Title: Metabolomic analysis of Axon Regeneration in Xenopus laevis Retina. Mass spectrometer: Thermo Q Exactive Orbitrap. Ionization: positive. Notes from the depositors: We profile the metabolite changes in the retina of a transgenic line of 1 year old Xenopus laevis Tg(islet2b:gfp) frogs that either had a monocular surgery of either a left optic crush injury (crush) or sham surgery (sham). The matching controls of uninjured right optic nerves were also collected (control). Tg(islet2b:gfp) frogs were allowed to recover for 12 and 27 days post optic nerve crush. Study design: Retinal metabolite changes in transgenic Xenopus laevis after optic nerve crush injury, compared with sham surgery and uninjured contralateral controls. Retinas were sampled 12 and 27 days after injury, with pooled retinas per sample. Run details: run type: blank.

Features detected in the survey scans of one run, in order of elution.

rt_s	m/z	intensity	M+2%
864	341.2654	1.5e5	-
864	229.1405	1.5e5	-
864	187.0936	1.4e5	-
864	216.1283	1.4e5	-
864	327.2496	1.3e5	-
864	259.1511	1.3e5	-
864	255.1561	1.3e5	-
864	153.1383	1.3e5	-
864	114.1278	1.2e5	-
864	245.1354	1.2e5	-
864	213.1092	1.1e5	-
864	319.2832	1.1e5	-
864	193.1431	1.1e5	-
864	155.1175	1.1e5	-
864	271.1510	1.0e5	26
864	295.0876	9.9e4	-
864	355.1237	9.9e4	-
864	239.1482	9.3e4	-
864	171.1488	9.3e4	-
864	193.1332	9.2e4	-
864	207.1587	9.2e4	-
864	201.1092	9.1e4	-
864	114.0915	8.9e4	-
864	233.1742	8.8e4	-
864	165.1119	8.6e4	-
864	298.3098	8.4e4	-
864	317.0486	8.3e4	-
864	293.1081	8.1e4	-
864	305.2675	8.0e4	-
864	355.2809	7.8e4	-
864	286.0636	7.7e4	-
864	321.1302	6.9e4	-
864	116.1070	6.9e4	-
864	257.1354	6.8e4	-
864	107.9669	6.8e4	-
864	231.0989	6.7e4	-
864	226.9509	6.6e4	-
864	237.1690	5.9e4	-
864	141.1019	5.8e4	-
864	146.1172	5.7e4	-
